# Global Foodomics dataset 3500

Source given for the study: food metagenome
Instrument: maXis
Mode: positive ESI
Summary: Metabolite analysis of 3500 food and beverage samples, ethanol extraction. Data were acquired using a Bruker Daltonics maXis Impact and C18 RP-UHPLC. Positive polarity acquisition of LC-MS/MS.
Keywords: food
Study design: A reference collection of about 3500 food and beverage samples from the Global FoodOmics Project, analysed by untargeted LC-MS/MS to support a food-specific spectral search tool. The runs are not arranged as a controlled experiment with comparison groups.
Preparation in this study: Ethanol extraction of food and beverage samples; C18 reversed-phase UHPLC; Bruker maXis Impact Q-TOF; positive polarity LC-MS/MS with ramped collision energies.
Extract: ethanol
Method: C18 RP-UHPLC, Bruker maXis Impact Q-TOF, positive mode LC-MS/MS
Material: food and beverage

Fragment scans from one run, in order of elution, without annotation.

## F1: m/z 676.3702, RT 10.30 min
| m/z | rel. int. |
|---|---|
| 320.078 | 100 |
| 676.369 | 80 |
| 412.125 | 60 |
| 167.994 | 33 |
| 339.290 | 21 |
| 394.114 | 19 |
| 321.081 | 18 |
| 413.129 | 16 |
| 302.068 | 9 |
| 322.074 | 7 |

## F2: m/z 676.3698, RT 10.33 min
| m/z | rel. int. |
|---|---|
| 320.077 | 100 |
| 676.370 | 76 |
| 412.124 | 56 |
| 167.993 | 33 |
| 394.114 | 20 |
| 321.080 | 17 |
| 339.288 | 17 |
| 322.076 | 10 |
| 413.128 | 10 |
| 302.066 | 8 |

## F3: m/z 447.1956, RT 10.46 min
| m/z | rel. int. |
|---|---|
| 224.146 | 100 |
| 281.217 | 56 |
| 238.163 | 21 |
| 196.115 | 17 |
| 225.150 | 13 |
| 282.220 | 12 |
| 239.166 | 6 |
| 226.142 | 4 |
| 123.040 | 3 |
| 445.362 | 3 |

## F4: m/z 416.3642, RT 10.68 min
| m/z | rel. int. |
|---|---|
| 151.075 | 100 |
| 416.365 | 22 |
| 191.106 | 21 |
| 150.067 | 16 |
| 152.080 | 15 |
| 177.091 | 8 |
| 123.080 | 5 |
| 205.122 | 3 |
| 122.073 | 3 |
| 192.110 | 3 |

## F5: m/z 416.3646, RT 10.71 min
| m/z | rel. int. |
|---|---|
| 151.075 | 100 |
| 416.364 | 21 |
| 191.107 | 19 |
| 150.067 | 18 |
| 152.080 | 16 |
| 177.091 | 9 |
| 123.080 | 5 |
| 205.122 | 3 |
| 192.110 | 3 |
| 164.083 | 3 |

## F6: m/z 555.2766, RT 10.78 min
| m/z | rel. int. |
|---|---|
| 123.041 | 100 |
| 237.110 | 92 |
| 181.084 | 73 |
| 137.056 | 71 |
| 295.151 | 52 |
| 195.098 | 51 |
| 295.116 | 46 |
| 251.123 | 45 |
| 309.166 | 40 |
| 197.078 | 40 |

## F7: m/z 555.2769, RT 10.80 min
| m/z | rel. int. |
|---|---|
| 123.042 | 100 |
| 295.150 | 73 |
| 209.077 | 72 |
| 311.146 | 69 |
| 181.085 | 66 |
| 251.126 | 66 |
| 237.111 | 63 |
| 179.066 | 60 |
| 295.118 | 58 |
| 193.084 | 52 |

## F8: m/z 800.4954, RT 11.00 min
| m/z | rel. int. |
|---|---|
| 167.994 | 100 |
| 782.484 | 23 |
| 800.497 | 14 |
| 783.487 | 12 |
| 337.275 | 11 |
| 168.996 | 10 |
| 169.991 | 7 |
| 784.473 | 5 |
| 279.231 | 4 |
| 123.041 | 4 |

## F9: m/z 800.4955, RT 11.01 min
| m/z | rel. int. |
|---|---|
| 167.993 | 100 |
| 782.485 | 19 |
| 800.495 | 12 |
| 783.486 | 11 |
| 337.273 | 9 |
| 168.996 | 8 |
| 784.487 | 6 |
| 169.989 | 6 |
| 279.232 | 4 |
| 615.500 | 3 |

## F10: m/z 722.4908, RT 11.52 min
| m/z | rel. int. |
|---|---|
| 551.328 | 100 |
| 495.266 | 89 |
| 607.391 | 89 |
| 663.453 | 57 |
| 685.435 | 39 |
| 608.394 | 37 |
| 552.332 | 37 |
| 496.270 | 29 |
| 664.455 | 27 |
| 439.205 | 16 |

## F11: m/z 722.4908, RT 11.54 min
| m/z | rel. int. |
|---|---|
| 551.328 | 100 |
| 607.391 | 94 |
| 495.266 | 87 |
| 663.453 | 66 |
| 685.435 | 43 |
| 608.393 | 41 |
| 552.332 | 40 |
| 664.457 | 33 |
| 496.269 | 26 |
| 439.204 | 16 |

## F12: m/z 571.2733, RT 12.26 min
| m/z | rel. int. |
|---|---|
| 123.042 | 100 |
| 197.077 | 49 |
| 181.082 | 37 |
| 137.057 | 35 |
| 209.079 | 34 |
| 237.109 | 31 |
| 329.156 | 30 |
| 251.126 | 25 |
| 327.144 | 24 |
| 311.145 | 21 |

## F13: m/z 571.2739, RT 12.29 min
| m/z | rel. int. |
|---|---|
| 123.041 | 100 |
| 181.084 | 62 |
| 237.110 | 54 |
| 197.079 | 53 |
| 311.142 | 47 |
| 195.100 | 45 |
| 137.057 | 35 |
| 329.155 | 32 |
| 255.121 | 31 |
| 253.104 | 29 |

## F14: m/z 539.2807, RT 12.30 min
| m/z | rel. int. |
|---|---|
| 123.041 | 100 |
| 282.279 | 94 |
| 237.111 | 53 |
| 295.152 | 52 |
| 181.083 | 49 |
| 209.078 | 44 |
| 293.138 | 43 |
| 193.083 | 43 |
| 195.099 | 43 |
| 539.278 | 38 |

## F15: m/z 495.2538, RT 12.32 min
| m/z | rel. int. |
|---|---|
| 123.041 | 100 |
| 137.057 | 57 |
| 179.067 | 40 |
| 253.106 | 35 |
| 181.081 | 34 |
| 209.079 | 33 |
| 193.085 | 30 |
| 237.109 | 30 |
| 197.079 | 27 |
| 121.064 | 24 |

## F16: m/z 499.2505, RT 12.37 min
| m/z | rel. int. |
|---|---|
| 123.041 | 100 |
| 237.109 | 81 |
| 235.132 | 57 |
| 209.078 | 57 |
| 295.152 | 53 |
| 223.093 | 46 |
| 181.083 | 45 |
| 197.076 | 39 |
| 195.098 | 39 |
| 179.102 | 38 |

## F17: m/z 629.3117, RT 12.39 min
| m/z | rel. int. |
|---|---|
| 123.042 | 100 |
| 329.158 | 76 |
| 197.077 | 70 |
| 209.077 | 61 |
| 311.145 | 58 |
| 323.146 | 57 |
| 195.100 | 56 |
| 181.084 | 56 |
| 237.111 | 55 |
| 341.155 | 44 |

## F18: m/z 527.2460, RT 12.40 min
| m/z | rel. int. |
|---|---|
| 123.041 | 100 |
| 209.079 | 80 |
| 267.121 | 74 |
| 223.094 | 57 |
| 197.078 | 56 |
| 181.083 | 52 |
| 137.057 | 47 |
| 237.109 | 45 |
| 283.115 | 38 |
| 193.084 | 33 |

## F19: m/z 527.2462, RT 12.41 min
| m/z | rel. int. |
|---|---|
| 123.041 | 100 |
| 209.078 | 75 |
| 197.078 | 64 |
| 267.121 | 53 |
| 237.109 | 52 |
| 181.084 | 50 |
| 137.057 | 44 |
| 283.112 | 34 |
| 193.083 | 32 |
| 195.101 | 32 |

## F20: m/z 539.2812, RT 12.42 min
| m/z | rel. int. |
|---|---|
| 123.042 | 100 |
| 237.109 | 57 |
| 282.280 | 55 |
| 181.084 | 47 |
| 295.152 | 42 |
| 193.083 | 38 |
| 251.124 | 36 |
| 137.057 | 35 |
| 209.079 | 35 |
| 223.094 | 35 |

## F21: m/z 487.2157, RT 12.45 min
| m/z | rel. int. |
|---|---|
| 209.079 | 100 |
| 123.041 | 73 |
| 223.095 | 50 |
| 197.078 | 49 |
| 137.056 | 33 |
| 267.119 | 31 |
| 181.082 | 27 |
| 283.115 | 27 |
| 255.119 | 22 |
| 193.083 | 21 |

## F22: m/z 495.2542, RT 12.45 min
| m/z | rel. int. |
|---|---|
| 123.041 | 100 |
| 237.110 | 88 |
| 209.078 | 62 |
| 251.125 | 61 |
| 193.083 | 55 |
| 493.231 | 52 |
| 181.085 | 48 |
| 137.057 | 47 |
| 197.078 | 43 |
| 177.089 | 35 |

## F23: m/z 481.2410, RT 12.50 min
| m/z | rel. int. |
|---|---|
| 123.041 | 100 |
| 237.108 | 61 |
| 193.083 | 52 |
| 209.078 | 45 |
| 295.152 | 43 |
| 479.260 | 43 |
| 251.125 | 41 |
| 137.057 | 38 |
| 181.083 | 37 |
| 179.069 | 36 |

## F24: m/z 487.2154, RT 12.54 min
| m/z | rel. int. |
|---|---|
| 123.041 | 100 |
| 209.077 | 81 |
| 197.078 | 55 |
| 181.085 | 42 |
| 137.058 | 40 |
| 237.109 | 38 |
| 267.118 | 34 |
| 121.062 | 33 |
| 281.137 | 31 |
| 165.051 | 28 |

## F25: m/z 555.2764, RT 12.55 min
| m/z | rel. int. |
|---|---|
| 123.042 | 100 |
| 181.085 | 62 |
| 237.110 | 59 |
| 197.078 | 55 |
| 295.151 | 51 |
| 195.099 | 46 |
| 295.115 | 38 |
| 209.078 | 37 |
| 251.125 | 36 |
| 311.144 | 35 |

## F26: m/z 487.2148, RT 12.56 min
| m/z | rel. int. |
|---|---|
| 209.079 | 100 |
| 123.042 | 78 |
| 137.057 | 60 |
| 197.078 | 51 |
| 237.109 | 45 |
| 193.084 | 35 |
| 181.083 | 34 |
| 283.114 | 27 |
| 281.138 | 25 |
| 223.094 | 24 |

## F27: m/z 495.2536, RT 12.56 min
| m/z | rel. int. |
|---|---|
| 123.042 | 100 |
| 237.109 | 62 |
| 209.078 | 52 |
| 137.057 | 41 |
| 181.083 | 38 |
| 179.067 | 38 |
| 221.114 | 36 |
| 493.233 | 36 |
| 251.125 | 35 |
| 197.078 | 34 |

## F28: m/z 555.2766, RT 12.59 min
| m/z | rel. int. |
|---|---|
| 123.041 | 100 |
| 237.109 | 72 |
| 195.099 | 59 |
| 181.085 | 57 |
| 311.145 | 53 |
| 209.078 | 52 |
| 251.125 | 47 |
| 137.057 | 47 |
| 223.095 | 43 |
| 295.117 | 41 |

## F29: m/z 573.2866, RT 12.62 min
| m/z | rel. int. |
|---|---|
| 123.041 | 100 |
| 197.079 | 73 |
| 137.057 | 59 |
| 237.111 | 51 |
| 181.084 | 45 |
| 255.119 | 41 |
| 329.157 | 41 |
| 193.085 | 40 |
| 195.099 | 32 |
| 251.128 | 32 |

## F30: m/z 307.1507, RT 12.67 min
| m/z | rel. int. |
|---|---|
| 307.152 | 100 |
| 249.109 | 59 |
| 305.170 | 50 |
| 251.124 | 31 |
| 305.208 | 29 |
| 247.093 | 26 |
| 179.066 | 26 |
| 193.081 | 22 |
| 191.067 | 19 |
| 219.137 | 15 |
